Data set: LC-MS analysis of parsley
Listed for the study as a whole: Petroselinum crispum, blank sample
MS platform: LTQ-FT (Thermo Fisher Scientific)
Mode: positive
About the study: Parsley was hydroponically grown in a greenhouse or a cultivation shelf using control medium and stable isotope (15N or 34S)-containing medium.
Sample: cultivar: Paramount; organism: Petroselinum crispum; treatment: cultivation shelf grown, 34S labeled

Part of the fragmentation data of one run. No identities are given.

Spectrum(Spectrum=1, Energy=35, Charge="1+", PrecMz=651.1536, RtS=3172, mz_values=[271.1816,313.1599,403.1744,433.1747,475.2077,501.2265,519.2618,565.2123,633.2667], intensity_values=[100,1,3,5,3,1,62,6,2])

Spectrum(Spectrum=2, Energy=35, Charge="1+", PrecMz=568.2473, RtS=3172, mz_values=[259.1788,274.0416,388.3783,421.3239,422.2820,439.3985,465.3716,493.2986,549.3694,550.3210], intensity_values=[100,40,14,12,7,8,8,36,8,33])

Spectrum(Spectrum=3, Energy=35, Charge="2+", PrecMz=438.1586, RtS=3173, mz_values=[310.1494,322.1185,363.7941,364.8356,372.8352,373.7144,400.6452,428.3936,429.3460,566.2709], intensity_values=[29,11,11,58,24,70,40,18,100,26])

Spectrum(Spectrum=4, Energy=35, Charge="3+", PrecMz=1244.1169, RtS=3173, mz_values=[1175.1772,1183.7783,1184.5500,1190.5593,1197.6198,1200.3883,1201.1758,1207.1648,1230.2123,1762.1321], intensity_values=[29,100,57,35,23,25,23,78,29,22])

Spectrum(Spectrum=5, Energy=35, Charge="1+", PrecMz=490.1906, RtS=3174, mz_values=[169.0612,184.0614,193.1422,225.1637,333.2329,419.1220,436.9868,454.9806,472.5747,473.3191], intensity_values=[5,20,18,100,14,6,4,5,8,8])

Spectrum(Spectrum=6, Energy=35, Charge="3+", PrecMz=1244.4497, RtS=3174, mz_values=[1174.8574,1183.6019,1184.3210,1190.8718,1197.3451,1201.1041,1206.6589,1207.4828,1229.7759,1762.0623], intensity_values=[42,36,100,31,22,33,67,50,71,31])

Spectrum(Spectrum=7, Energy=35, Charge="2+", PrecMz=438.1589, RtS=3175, mz_values=[310.1472,322.2859,363.8937,364.7979,372.8064,373.7246,400.8442,428.3882,429.3490,566.2238], intensity_values=[38,12,15,66,26,96,40,25,100,33])

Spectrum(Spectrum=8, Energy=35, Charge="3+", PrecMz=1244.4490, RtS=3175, mz_values=[1175.5085,1184.4264,1185.1055,1191.3451,1192.7488,1198.0757,1201.4275,1207.6431,1230.5247,1762.0560], intensity_values=[35,100,36,33,31,27,28,91,44,24])

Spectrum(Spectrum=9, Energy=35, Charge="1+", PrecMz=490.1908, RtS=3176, mz_values=[169.0800,184.0249,193.1010,225.1455,333.1503,419.1111,455.2342,471.5337,472.4293,473.1906], intensity_values=[7,20,20,100,14,5,6,4,5,10])

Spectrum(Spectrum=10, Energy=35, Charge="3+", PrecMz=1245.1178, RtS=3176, mz_values=[1174.9634,1183.7302,1184.4253,1190.6570,1201.1106,1206.4707,1207.1968,1229.4159,1230.0181,1762.2094], intensity_values=[24,84,74,34,32,27,100,25,32,26])

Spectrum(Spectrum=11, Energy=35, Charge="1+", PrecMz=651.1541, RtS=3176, mz_values=[271.0983,403.2136,433.2241,475.1105,519.2096,565.1839,632.4253], intensity_values=[100,2,5,3,60,5,1])

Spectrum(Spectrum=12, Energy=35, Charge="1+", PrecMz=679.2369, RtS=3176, mz_values=[311.2227,339.1963,550.3973,630.4901,634.4469,635.4440,643.3969,649.3348,660.2484,661.4600], intensity_values=[33,80,52,26,35,62,41,50,48,100])

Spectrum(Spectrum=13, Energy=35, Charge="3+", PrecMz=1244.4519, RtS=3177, mz_values=[1174.3445,1183.3976,1189.9822,1191.0190,1197.0863,1199.9027,1206.0055,1206.7720,1229.0505,1761.0348], intensity_values=[25,100,30,29,20,37,55,51,44,26])

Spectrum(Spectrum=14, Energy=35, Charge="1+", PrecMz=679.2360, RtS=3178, mz_values=[259.2172,322.1930,323.2026,436.2379,500.2859,515.4987,603.5122,646.9752,660.4196,661.4273], intensity_values=[24,38,28,26,29,25,22,31,40,100])

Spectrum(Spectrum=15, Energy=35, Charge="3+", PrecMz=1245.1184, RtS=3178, mz_values=[1183.6232,1184.2313,1190.2780,1191.3378,1206.3514,1207.2239,1224.2217,1229.4392,1230.2668,1761.6979], intensity_values=[57,100,41,33,28,57,31,53,30,33])

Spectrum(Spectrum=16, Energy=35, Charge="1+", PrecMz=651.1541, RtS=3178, mz_values=[271.0776,313.1841,403.2872,433.1860,475.2397,501.2208,519.1989,565.1925,633.3498], intensity_values=[100,1,3,6,3,1,62,5,2])

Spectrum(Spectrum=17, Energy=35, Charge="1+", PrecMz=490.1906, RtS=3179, mz_values=[184.1246,193.0585,225.0494,333.1999,416.8982,419.2538,425.6983,471.3485,472.2939,473.1689], intensity_values=[21,18,100,12,10,6,12,11,13,13])

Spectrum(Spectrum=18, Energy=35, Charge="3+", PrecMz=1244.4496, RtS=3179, mz_values=[1174.2952,1182.8188,1183.7014,1189.9512,1191.7201,1200.0251,1200.9253,1206.2112,1206.8207,1229.2262], intensity_values=[37,34,100,39,21,35,22,34,39,66])

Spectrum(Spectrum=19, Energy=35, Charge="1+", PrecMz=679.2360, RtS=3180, mz_values=[321.0885,323.2609,339.2811,413.0710,517.4165,605.6174,635.2081,648.9834,660.6991,661.5200], intensity_values=[30,59,63,25,40,29,32,57,100,95])

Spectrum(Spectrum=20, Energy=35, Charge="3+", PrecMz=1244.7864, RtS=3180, mz_values=[1174.4895,1183.4321,1184.1019,1190.2336,1192.1028,1197.2457,1206.3844,1207.1509,1229.7773,1761.4244], intensity_values=[57,89,100,57,37,31,67,58,63,38])

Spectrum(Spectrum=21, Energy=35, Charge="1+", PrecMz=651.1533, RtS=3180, mz_values=[271.0667,313.2111,403.2357,433.0386,475.2380,501.2451,519.1849,565.0992,632.3718,633.2514], intensity_values=[100,1,3,6,4,1,68,5,1,2])

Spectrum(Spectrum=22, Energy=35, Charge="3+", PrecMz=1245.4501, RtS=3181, mz_values=[1184.0708,1184.6757,1190.6378,1192.4519,1197.9440,1200.8741,1206.6082,1207.5874,1229.7883,1230.4043], intensity_values=[88,90,50,34,36,38,42,100,34,54])

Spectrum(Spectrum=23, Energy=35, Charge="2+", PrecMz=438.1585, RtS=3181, mz_values=[310.1684,363.7837,364.7654,373.0670,373.7753,400.7434,428.4016,429.3250,566.2933,568.2516], intensity_values=[96,18,87,33,100,46,25,94,84,18])

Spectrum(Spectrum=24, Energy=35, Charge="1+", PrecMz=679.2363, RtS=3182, mz_values=[323.2063,339.1337,624.0728,643.3578,646.5536,648.4673,649.4226,660.4974,661.4149,662.5529], intensity_values=[85,31,20,35,51,25,49,54,100,20])

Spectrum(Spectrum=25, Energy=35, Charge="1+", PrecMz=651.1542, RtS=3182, mz_values=[271.0776,313.1101,403.2621,433.2303,475.1077,501.3029,519.2603,565.1331,632.3792,633.3860], intensity_values=[100,1,3,4,3,1,67,4,1,2])

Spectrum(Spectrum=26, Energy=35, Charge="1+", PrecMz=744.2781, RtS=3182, mz_values=[399.2874,417.3252,579.3533,596.6401,597.3299,615.3422,651.4119,708.5203,725.5809,726.3218], intensity_values=[9,49,8,6,32,5,12,5,19,100])

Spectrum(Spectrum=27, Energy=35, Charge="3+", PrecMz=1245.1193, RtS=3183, mz_values=[1183.4840,1184.3318,1190.8132,1192.0144,1197.5161,1201.2212,1206.3636,1207.2417,1229.7639,1762.0936], intensity_values=[37,100,25,33,23,30,24,68,38,23])

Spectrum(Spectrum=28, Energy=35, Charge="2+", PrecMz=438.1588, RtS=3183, mz_values=[310.1601,363.8790,364.7794,372.8548,373.7376,400.5647,428.4136,429.3177,566.2426,568.4328], intensity_values=[100,17,66,26,88,43,16,72,86,17])

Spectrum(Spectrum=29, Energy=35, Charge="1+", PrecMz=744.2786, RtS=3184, mz_values=[399.2701,417.2692,435.3326,579.4337,596.8834,597.4931,615.4271,651.3381,708.4975,726.2263], intensity_values=[9,36,4,5,12,20,2,9,4,100])

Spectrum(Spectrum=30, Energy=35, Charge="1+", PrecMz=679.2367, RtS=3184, mz_values=[323.1347,339.2339,499.2663,550.2755,635.2664,643.2352,649.0142,650.4424,660.3559,661.4879], intensity_values=[40,45,36,35,34,48,31,34,64,100])

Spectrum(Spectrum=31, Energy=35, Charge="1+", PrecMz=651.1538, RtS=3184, mz_values=[271.1661,313.2048,403.1380,433.2133,475.2679,501.2078,519.2145,565.1556,632.3938,633.2184], intensity_values=[100,1,2,5,3,1,62,4,1,2])

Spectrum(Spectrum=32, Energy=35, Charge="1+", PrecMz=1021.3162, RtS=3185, mz_values=[516.9752,519.2450,691.3171,709.2996,813.3650,890.0254,939.3142,957.3290,975.3484,1003.3165], intensity_values=[7,68,7,7,6,10,24,28,100,23])

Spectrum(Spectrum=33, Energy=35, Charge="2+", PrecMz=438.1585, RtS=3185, mz_values=[308.1388,310.0984,363.7926,364.7119,372.8023,373.7498,400.8808,419.3206,429.3230,566.2491], intensity_values=[15,100,15,54,22,82,34,17,84,94])

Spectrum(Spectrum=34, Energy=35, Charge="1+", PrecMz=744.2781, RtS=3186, mz_values=[399.3345,417.3260,435.3629,579.3237,597.2206,615.4470,651.3647,669.4133,708.3391,726.2448], intensity_values=[9,46,5,8,37,4,10,2,6,100])

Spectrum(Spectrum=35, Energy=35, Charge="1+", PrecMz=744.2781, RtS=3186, mz_values=[399.2349,417.3011,435.3511,579.3021,597.2679,615.3598,651.3265,708.3449,726.2997,727.3668], intensity_values=[6,42,5,6,28,5,10,6,100,16])

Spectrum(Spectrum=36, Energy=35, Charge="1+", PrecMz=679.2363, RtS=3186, mz_values=[271.0197,335.2420,499.2632,547.1721,617.3010,635.1773,643.3245,648.7812,660.4451,661.3995], intensity_values=[18,17,22,17,16,16,17,17,71,100])

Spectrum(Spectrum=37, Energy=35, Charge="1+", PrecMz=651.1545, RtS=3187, mz_values=[271.0861,403.3165,433.1459,475.1044,501.2209,519.1331,565.2125,632.3588,633.2629], intensity_values=[100,4,6,3,2,66,5,1,2])

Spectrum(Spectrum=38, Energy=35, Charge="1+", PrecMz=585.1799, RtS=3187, mz_values=[310.1673,386.3123,404.3282,405.3280,455.2842,509.3911,519.0762,566.2819,567.4090,576.1064], intensity_values=[13,13,100,29,14,11,15,52,40,14])

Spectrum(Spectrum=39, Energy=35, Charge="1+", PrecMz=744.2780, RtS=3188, mz_values=[399.2493,417.2980,435.3173,579.4134,597.2402,615.4160,651.3907,708.2538,725.8587,726.4753], intensity_values=[11,51,4,6,39,4,13,7,26,100])

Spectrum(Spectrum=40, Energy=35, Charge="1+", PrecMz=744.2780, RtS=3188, mz_values=[399.2601,417.2917,435.2989,579.3157,597.3327,615.3074,651.3320,708.3475,726.2791,727.4318], intensity_values=[8,40,3,7,26,4,9,5,100,9])

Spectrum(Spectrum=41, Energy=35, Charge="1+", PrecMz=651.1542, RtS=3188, mz_values=[271.1624,313.1799,403.3248,433.2292,475.2444,501.1392,519.2164,565.1563,632.4116,633.3620], intensity_values=[100,1,3,6,2,1,64,4,1,2])

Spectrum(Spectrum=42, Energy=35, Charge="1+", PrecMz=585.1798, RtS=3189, mz_values=[180.9661,310.2163,386.4303,404.3094,405.4319,437.3147,455.2444,509.3184,566.2791,567.3135], intensity_values=[7,16,20,100,24,10,10,6,24,32])

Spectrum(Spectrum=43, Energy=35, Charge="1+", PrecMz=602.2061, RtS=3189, mz_values=[205.0632,310.1597,345.1115,363.1866,380.7341,452.9917,455.4316,566.2881,583.4831,584.4108], intensity_values=[32,8,19,11,10,100,9,7,14,37])

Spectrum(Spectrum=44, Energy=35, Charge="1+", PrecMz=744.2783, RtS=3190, mz_values=[399.2375,417.3055,435.3572,579.3120,597.2504,615.3635,651.3508,708.3846,725.7529,726.3586], intensity_values=[9,50,4,6,38,4,11,6,20,100])

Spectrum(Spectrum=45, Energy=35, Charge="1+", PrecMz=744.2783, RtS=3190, mz_values=[399.3002,417.3064,435.2965,579.2908,597.2860,615.3072,651.3332,708.4189,726.2835,727.3774], intensity_values=[7,36,3,6,28,4,8,5,100,6])

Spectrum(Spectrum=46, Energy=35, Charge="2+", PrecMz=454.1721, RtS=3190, mz_values=[205.0374,310.0792,373.7147,380.0330,380.8053,388.8153,389.7364,416.7519,437.2522,438.2310], intensity_values=[11,29,10,37,100,10,30,18,15,51])

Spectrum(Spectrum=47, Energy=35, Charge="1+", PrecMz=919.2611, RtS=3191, mz_values=[271.1027,433.1077,771.3428,772.3715,790.3073,825.3973,858.7938,889.1617,900.3613,901.2553], intensity_values=[39,18,17,22,28,7,9,100,60,38])

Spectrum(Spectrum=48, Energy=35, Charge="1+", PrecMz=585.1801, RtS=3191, mz_values=[310.2639,386.3928,404.2971,405.4182,437.3112,455.3664,565.6956,566.3872,567.3566,568.4008], intensity_values=[8,15,100,21,5,5,4,17,15,5])

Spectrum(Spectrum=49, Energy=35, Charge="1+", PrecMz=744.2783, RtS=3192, mz_values=[399.2777,417.3146,435.3909,579.3003,597.3598,615.2577,651.3885,708.3248,725.7432,726.3683], intensity_values=[9,53,5,8,37,5,13,7,17,100])

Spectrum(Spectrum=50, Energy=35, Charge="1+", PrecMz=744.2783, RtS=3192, mz_values=[399.2581,417.3173,435.4389,579.3525,597.2469,615.3516,651.3737,708.3760,726.3160,727.4243], intensity_values=[7,41,3,5,28,4,9,5,100,10])

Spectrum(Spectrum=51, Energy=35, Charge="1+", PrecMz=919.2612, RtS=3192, mz_values=[271.1535,433.0927,771.3552,772.3295,789.3222,790.3228,874.7607,889.2307,900.4914,901.3709], intensity_values=[29,14,30,17,8,12,6,100,36,20])

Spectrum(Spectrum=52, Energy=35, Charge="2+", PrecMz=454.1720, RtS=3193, mz_values=[205.0650,310.1389,373.7183,379.8842,380.7577,389.7676,416.8205,437.3640,438.2614,598.2881], intensity_values=[11,27,13,28,100,32,21,17,56,10])

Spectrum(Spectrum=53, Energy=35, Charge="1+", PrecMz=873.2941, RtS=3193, mz_values=[564.4003,566.4258,615.2027,701.6362,726.4180,743.0607,744.5259,829.4219,854.5110,855.4966], intensity_values=[81,37,19,22,81,27,100,57,51,50])

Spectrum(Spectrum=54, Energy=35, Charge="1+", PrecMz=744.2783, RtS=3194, mz_values=[399.2593,417.2637,435.4941,561.3272,579.2806,597.2996,615.5057,651.3069,708.4695,726.2846], intensity_values=[8,42,3,2,5,30,3,10,5,100])

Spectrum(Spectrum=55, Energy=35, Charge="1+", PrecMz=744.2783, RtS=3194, mz_values=[399.2841,417.3000,435.3577,579.1907,597.2773,615.3289,651.3494,708.3915,726.2989,727.3189], intensity_values=[7,42,4,6,29,4,9,5,100,2])

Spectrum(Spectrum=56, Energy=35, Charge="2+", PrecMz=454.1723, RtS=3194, mz_values=[310.1418,373.7251,379.8864,380.7973,389.7261,416.6251,437.3741,438.2767,469.2790,598.3323], intensity_values=[22,10,19,100,29,17,20,54,6,8])

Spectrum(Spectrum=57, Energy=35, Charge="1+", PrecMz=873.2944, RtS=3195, mz_values=[437.4782,564.3560,566.3608,725.5073,726.4495,743.7277,744.4921,829.6630,854.7967,855.5573], intensity_values=[17,74,27,33,52,28,100,31,23,39])

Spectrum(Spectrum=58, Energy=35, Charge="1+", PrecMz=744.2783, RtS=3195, mz_values=[399.3337,417.2928,435.3013,494.2804,579.2627,597.2358,615.3642,651.3642,708.3080,726.2020], intensity_values=[9,41,3,2,7,29,3,9,6,100])

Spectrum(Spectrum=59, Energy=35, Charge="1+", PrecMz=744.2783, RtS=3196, mz_values=[399.2453,417.2941,435.2927,579.2418,597.3124,615.2887,651.3386,708.3248,726.3172,727.2898], intensity_values=[8,39,4,6,28,4,9,5,100,5])

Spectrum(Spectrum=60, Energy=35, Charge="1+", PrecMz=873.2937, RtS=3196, mz_values=[417.5012,564.3176,566.3107,615.2501,725.3847,726.4947,744.4713,829.5721,837.6004,855.5497], intensity_values=[23,63,31,27,32,73,100,50,28,93])

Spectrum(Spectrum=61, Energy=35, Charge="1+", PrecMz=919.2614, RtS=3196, mz_values=[271.0708,433.2133,617.2247,771.3227,772.3434,789.4751,790.4705,889.2815,900.2917,901.3073], intensity_values=[22,30,15,44,20,22,25,100,42,42])

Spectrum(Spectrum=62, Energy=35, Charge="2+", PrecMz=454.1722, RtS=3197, mz_values=[310.1629,373.8335,379.8999,380.8252,389.7218,416.8854,438.1023,445.2489,566.3510,598.2563], intensity_values=[24,16,21,100,42,15,73,7,7,9])

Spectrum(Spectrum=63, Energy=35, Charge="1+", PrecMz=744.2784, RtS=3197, mz_values=[399.2191,417.3256,435.4144,579.3232,597.2610,615.4193,651.3979,708.2773,725.3220,726.3130], intensity_values=[9,39,4,6,30,4,10,6,7,100])

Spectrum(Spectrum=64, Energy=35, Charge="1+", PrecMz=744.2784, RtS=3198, mz_values=[271.1933,399.3058,417.2848,579.2667,597.2811,615.2858,651.3434,708.4009,726.3058,727.4280], intensity_values=[9,7,38,6,27,4,10,5,100,9])

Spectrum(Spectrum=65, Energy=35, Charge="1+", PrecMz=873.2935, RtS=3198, mz_values=[413.2338,564.3647,597.4553,615.1287,726.3985,744.2620,828.4599,842.6384,854.3974,855.3561], intensity_values=[11,39,16,21,32,100,14,15,12,42])

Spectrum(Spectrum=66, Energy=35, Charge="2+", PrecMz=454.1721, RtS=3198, mz_values=[310.1319,373.6902,379.8348,380.7984,388.9212,389.7355,416.7325,437.3567,438.2934,598.2606], intensity_values=[25,14,28,100,9,33,16,28,65,11])

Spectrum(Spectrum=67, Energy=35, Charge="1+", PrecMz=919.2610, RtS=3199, mz_values=[271.0022,753.5692,757.2222,771.2684,772.3911,789.2110,790.2853,889.1605,900.4263,901.4316], intensity_values=[19,7,7,26,22,13,23,100,28,32])

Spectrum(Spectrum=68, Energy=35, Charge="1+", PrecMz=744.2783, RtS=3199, mz_values=[399.2807,417.2930,435.4043,579.3150,597.3603,615.2416,651.2985,708.3448,725.8536,726.4553], intensity_values=[10,51,7,10,34,7,12,7,44,100])

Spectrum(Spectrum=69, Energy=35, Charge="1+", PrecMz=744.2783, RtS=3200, mz_values=[271.1076,399.3286,417.2969,435.3073,579.3102,597.2941,651.3248,708.3107,726.3301,727.4024], intensity_values=[19,6,37,6,7,29,7,7,100,8])

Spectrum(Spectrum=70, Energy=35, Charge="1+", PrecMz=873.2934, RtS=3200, mz_values=[417.4030,564.4291,566.4888,597.5927,726.3929,743.2873,744.3802,829.6074,854.7074,855.5450], intensity_values=[29,69,20,20,78,21,100,38,33,42])

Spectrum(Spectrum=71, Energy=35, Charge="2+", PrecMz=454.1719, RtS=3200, mz_values=[310.1293,373.5143,379.9066,380.7948,388.7763,389.7834,416.8106,437.3210,438.2410,598.3336], intensity_values=[32,16,27,100,8,38,18,19,61,10])

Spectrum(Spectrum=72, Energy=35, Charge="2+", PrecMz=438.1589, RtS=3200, mz_values=[310.1583,364.8137,372.8163,373.7680,400.8032,415.4480,416.2859,419.2354,429.4277,566.2108], intensity_values=[28,52,24,100,33,11,47,11,23,27])

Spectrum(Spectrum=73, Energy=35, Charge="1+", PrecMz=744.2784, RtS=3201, mz_values=[399.2736,417.3073,435.3939,579.2975,597.3502,615.3692,651.3532,708.3398,725.8207,726.4842], intensity_values=[7,44,8,5,34,5,9,8,27,100])

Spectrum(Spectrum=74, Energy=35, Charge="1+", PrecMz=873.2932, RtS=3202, mz_values=[519.1497,564.3550,726.5236,744.3972,798.4163,811.5714,829.4749,837.3717,854.3313,855.4636], intensity_values=[45,83,47,100,29,22,57,27,30,98])

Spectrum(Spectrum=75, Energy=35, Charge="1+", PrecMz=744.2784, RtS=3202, mz_values=[271.0574,417.2806,433.0920,435.3329,597.3032,615.4006,651.3485,708.3380,726.3060,727.3497], intensity_values=[42,33,13,7,24,5,7,7,100,13])

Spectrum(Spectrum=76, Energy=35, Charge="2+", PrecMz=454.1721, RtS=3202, mz_values=[310.2246,373.7062,379.8733,380.7549,381.4026,389.7698,416.7334,437.2989,438.2751,598.2769], intensity_values=[31,16,25,100,12,42,16,24,83,15])

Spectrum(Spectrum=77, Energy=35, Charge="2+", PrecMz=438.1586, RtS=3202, mz_values=[310.1395,364.8456,372.9398,373.6911,400.7993,415.3383,416.2653,419.2900,429.2876,566.1828], intensity_values=[31,45,26,100,36,11,53,13,21,30])

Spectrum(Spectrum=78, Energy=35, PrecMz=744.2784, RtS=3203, mz_values=[399.2015,417.2896,435.3607,579.1087,597.2775,615.4412,651.3775,708.4907,725.4677,726.3643], intensity_values=[6,30,9,5,28,6,7,8,14,100])

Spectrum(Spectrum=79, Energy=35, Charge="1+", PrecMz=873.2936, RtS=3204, mz_values=[417.2319,564.1808,566.3713,726.3021,743.9326,744.5432,810.5915,854.5830,855.3920,864.3799], intensity_values=[25,73,36,100,63,70,25,36,93,24])

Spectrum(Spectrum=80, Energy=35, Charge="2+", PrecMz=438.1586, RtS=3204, mz_values=[310.1519,364.7575,372.9330,373.7584,399.9125,400.7385,416.2805,419.2088,429.0007,566.2672], intensity_values=[34,53,35,100,10,38,44,16,26,30])

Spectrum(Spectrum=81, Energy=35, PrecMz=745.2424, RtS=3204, mz_values=[271.0674,417.3106,433.2164,435.3140,583.1888,597.2583,651.3830,708.3882,726.3272,727.3325], intensity_values=[59,33,18,6,6,28,7,7,100,14])

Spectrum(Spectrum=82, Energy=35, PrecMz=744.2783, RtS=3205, mz_values=[399.3018,417.3180,435.3796,579.2240,597.2217,615.3527,651.2440,708.4965,725.5158,726.3621], intensity_values=[9,35,10,8,33,6,9,8,20,100])

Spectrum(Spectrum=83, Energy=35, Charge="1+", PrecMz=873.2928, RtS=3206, mz_values=[437.2090,564.1921,597.4197,725.4359,726.3465,744.4105,824.8779,829.5801,854.4097,855.4402], intensity_values=[19,48,18,15,36,100,16,24,31,40])

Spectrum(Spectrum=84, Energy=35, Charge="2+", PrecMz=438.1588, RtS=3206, mz_values=[310.1634,363.8419,364.7821,372.8625,373.7524,400.7458,416.2433,419.2626,429.0912,566.3156], intensity_values=[31,14,45,28,100,36,35,16,22,27])

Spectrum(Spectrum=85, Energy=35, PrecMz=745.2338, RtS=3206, mz_values=[271.1227,417.2773,433.1980,435.3069,597.2984,651.2692,708.3675,712.3423,726.2976,727.3356], intensity_values=[68,32,25,7,25,7,8,7,100,16])

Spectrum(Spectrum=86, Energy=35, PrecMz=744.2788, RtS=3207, mz_values=[399.3370,417.2863,435.4059,597.3984,615.2779,651.5365,708.3300,712.4424,725.4774,726.3513], intensity_values=[6,40,9,34,7,6,8,7,18,100])

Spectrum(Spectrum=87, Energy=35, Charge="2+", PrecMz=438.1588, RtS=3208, mz_values=[310.1891,363.8284,364.8351,372.8423,373.7151,400.7948,416.2848,419.2758,429.4218,566.2639], intensity_values=[46,15,47,35,100,43,31,13,25,38])

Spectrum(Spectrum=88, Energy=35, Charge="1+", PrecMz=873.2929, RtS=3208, mz_values=[271.1499,564.2595,566.5584,726.5515,743.3088,744.2795,797.9376,829.2711,854.4757,855.3841], intensity_values=[26,94,29,53,23,100,22,27,66,96])

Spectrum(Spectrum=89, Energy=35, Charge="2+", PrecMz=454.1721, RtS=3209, mz_values=[310.0690,373.6659,379.8435,380.7522,388.8378,389.7993,416.7975,436.3741,437.3576,438.2424], intensity_values=[26,9,21,100,8,39,14,10,13,36])

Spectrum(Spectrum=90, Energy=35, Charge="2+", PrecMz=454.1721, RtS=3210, mz_values=[310.1409,379.8230,380.7749,388.9270,389.8048,416.7924,436.2860,437.3327,438.2932,598.4063], intensity_values=[21,19,100,8,31,16,10,13,37,6])

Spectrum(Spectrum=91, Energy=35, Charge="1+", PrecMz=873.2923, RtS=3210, mz_values=[435.3804,437.3775,519.1182,564.3685,566.3035,677.5802,726.3048,744.3344,854.6976,855.4901], intensity_values=[44,26,40,64,31,23,46,100,31,59])

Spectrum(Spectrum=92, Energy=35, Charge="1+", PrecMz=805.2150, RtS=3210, mz_values=[271.1302,433.1909,475.2052,501.2132,519.2086,557.3696,657.3130,719.3819,786.3461,787.2875], intensity_values=[82,9,3,2,100,7,2,1,3,3])

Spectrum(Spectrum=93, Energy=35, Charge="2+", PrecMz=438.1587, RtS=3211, mz_values=[308.3369,310.1708,364.6894,373.1323,373.7932,400.7591,416.2410,419.2424,429.2774,566.2486], intensity_values=[10,51,46,36,100,36,24,14,26,47])

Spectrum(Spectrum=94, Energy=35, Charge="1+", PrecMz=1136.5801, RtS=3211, mz_values=[329.1978,515.9248,564.3871,795.3250,856.2388,917.0709,954.0898,977.8751,989.8025], intensity_values=[23,12,6,8,17,100,25,7,11])

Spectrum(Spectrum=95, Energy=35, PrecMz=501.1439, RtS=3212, mz_values=[162.9677,302.9946,320.1520,320.9424,324.2317,325.0386,338.7755,457.3521,482.3756,483.1838], intensity_values=[23,14,13,69,8,17,59,39,28,100])

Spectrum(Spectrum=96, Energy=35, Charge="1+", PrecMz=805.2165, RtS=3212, mz_values=[271.0775,433.2474,475.1747,501.2480,517.3016,519.1512,539.2726,557.2912,786.4109,787.3536], intensity_values=[87,9,3,2,1,100,2,7,4,2])

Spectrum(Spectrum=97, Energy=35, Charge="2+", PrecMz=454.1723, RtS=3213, mz_values=[310.1234,373.6792,379.8586,380.7703,389.7887,416.8305,436.3054,437.3360,438.2750,566.2902], intensity_values=[26,7,21,100,38,12,12,15,40,8])

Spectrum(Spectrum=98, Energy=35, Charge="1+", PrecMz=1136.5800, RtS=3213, mz_values=[421.3079,471.2506,584.2056,811.3079,973.7280,1094.6521,1100.9021], intensity_values=[54,24,30,50,25,100,16])

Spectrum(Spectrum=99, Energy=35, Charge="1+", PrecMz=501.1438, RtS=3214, mz_values=[162.9065,302.9378,320.3320,321.0120,324.9085,338.9995,457.2549,465.0883,482.4243,483.1144], intensity_values=[52,31,12,67,31,83,32,13,35,100])

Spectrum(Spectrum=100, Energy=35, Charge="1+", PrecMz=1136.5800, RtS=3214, mz_values=[525.2867,619.4825,687.3195,710.4594,868.0457,924.3220,942.5291,945.4663,975.2615,1105.7544], intensity_values=[25,25,64,29,100,58,25,26,61,23])

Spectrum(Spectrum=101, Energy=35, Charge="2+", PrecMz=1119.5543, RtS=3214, mz_values=[456.1729,625.5793,1021.4662,1045.2589,1091.6583], intensity_values=[16,14,100,77,82])

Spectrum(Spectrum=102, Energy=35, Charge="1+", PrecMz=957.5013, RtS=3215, mz_values=[575.6732,580.3358,741.3528,768.0268,777.3758,859.1365,895.3691,918.7095,925.6286,938.8134], intensity_values=[36,45,25,40,23,50,32,32,26,100])

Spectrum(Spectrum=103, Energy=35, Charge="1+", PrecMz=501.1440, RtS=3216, mz_values=[162.9156,284.9692,302.9906,320.3132,321.0357,324.9115,338.8776,457.3716,465.0239,482.8831], intensity_values=[33,6,28,17,50,31,68,12,7,100])

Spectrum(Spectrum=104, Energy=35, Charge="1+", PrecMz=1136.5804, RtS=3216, mz_values=[345.2576,602.3328,616.6599], intensity_values=[24,86,100])

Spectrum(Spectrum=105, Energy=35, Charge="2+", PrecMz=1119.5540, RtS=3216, mz_values=[691.1968,742.6614,872.7036,974.4955,980.6476,1083.6215,1163.6213], intensity_values=[20,100,20,55,92,18,71])

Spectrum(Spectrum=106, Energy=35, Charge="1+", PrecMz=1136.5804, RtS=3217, mz_values=[384.8768,691.2818,717.3191,863.8137,956.7654,976.4530,985.6111,1013.4459,1092.9501,1119.8384], intensity_values=[41,49,52,100,62,45,36,62,81,59])

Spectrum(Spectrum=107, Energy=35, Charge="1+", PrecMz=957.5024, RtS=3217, mz_values=[324.8507,507.2819,572.4422,692.4765,733.2277,745.9289,795.4177,868.1167,882.3640,938.4498], intensity_values=[38,28,28,68,73,33,43,81,100,36])

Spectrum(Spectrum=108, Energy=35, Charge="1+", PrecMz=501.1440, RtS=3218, mz_values=[162.9012,303.0587,320.3578,321.0089,325.0043,338.8717,457.3091,464.7825,482.3500,482.9727], intensity_values=[44,33,13,70,35,73,8,7,24,100])

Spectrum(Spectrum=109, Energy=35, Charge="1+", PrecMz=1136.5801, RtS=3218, mz_values=[458.4728,755.8981,825.7863,925.6327,1117.7776], intensity_values=[41,36,31,43,100])

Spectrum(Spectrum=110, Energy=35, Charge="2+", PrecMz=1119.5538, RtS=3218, mz_values=[623.6583,1005.4857,1070.0764,1074.4600,1100.9153,1569.4514], intensity_values=[82,86,41,43,72,100])

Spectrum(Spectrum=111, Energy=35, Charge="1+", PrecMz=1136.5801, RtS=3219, mz_values=[801.4434,972.5914,1056.4120,1093.2676,1119.2030], intensity_values=[57,13,100,61,86])

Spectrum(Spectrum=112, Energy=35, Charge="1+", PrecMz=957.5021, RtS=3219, mz_values=[332.1628,567.2170,689.0327,758.2630,773.4125,817.0776,828.3820,921.0657,921.7593,939.2551], intensity_values=[44,51,37,64,53,50,41,38,100,88])

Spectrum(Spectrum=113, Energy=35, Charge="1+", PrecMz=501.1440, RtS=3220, mz_values=[162.9858,285.0627,302.9767,320.3185,321.0533,325.0298,338.3704,339.0065,482.3313,482.9903], intensity_values=[36,6,33,21,69,31,11,60,19,100])

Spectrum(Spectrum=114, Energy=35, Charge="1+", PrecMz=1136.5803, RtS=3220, mz_values=[1109.6842,1113.7172,1115.2783,1118.4050], intensity_values=[30,43,100,55])

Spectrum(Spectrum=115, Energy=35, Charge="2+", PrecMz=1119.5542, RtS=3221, mz_values=[642.5125,809.5233,848.2954,956.5128,1016.5159,1057.6809,1101.5095], intensity_values=[20,30,14,57,100,23,48])

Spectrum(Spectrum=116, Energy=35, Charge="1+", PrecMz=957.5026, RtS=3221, mz_values=[303.1841,597.5262,685.5123,725.2247,762.6356,780.7389,783.5185,796.5621,808.7728,939.6657], intensity_values=[76,72,73,43,82,78,88,45,93,100])

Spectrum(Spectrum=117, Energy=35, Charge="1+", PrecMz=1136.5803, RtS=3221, mz_values=[495.1198,754.0604,898.1658,941.5165,999.6122,1091.8319,1093.5879,1110.9272], intensity_values=[100,13,44,26,42,78,30,17])

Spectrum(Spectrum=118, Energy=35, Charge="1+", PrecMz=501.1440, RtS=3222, mz_values=[162.9431,284.9876,302.9822,320.1408,320.9881,324.9018,338.3664,339.0931,482.2053,482.9787], intensity_values=[48,7,26,6,80,36,14,57,13,100])
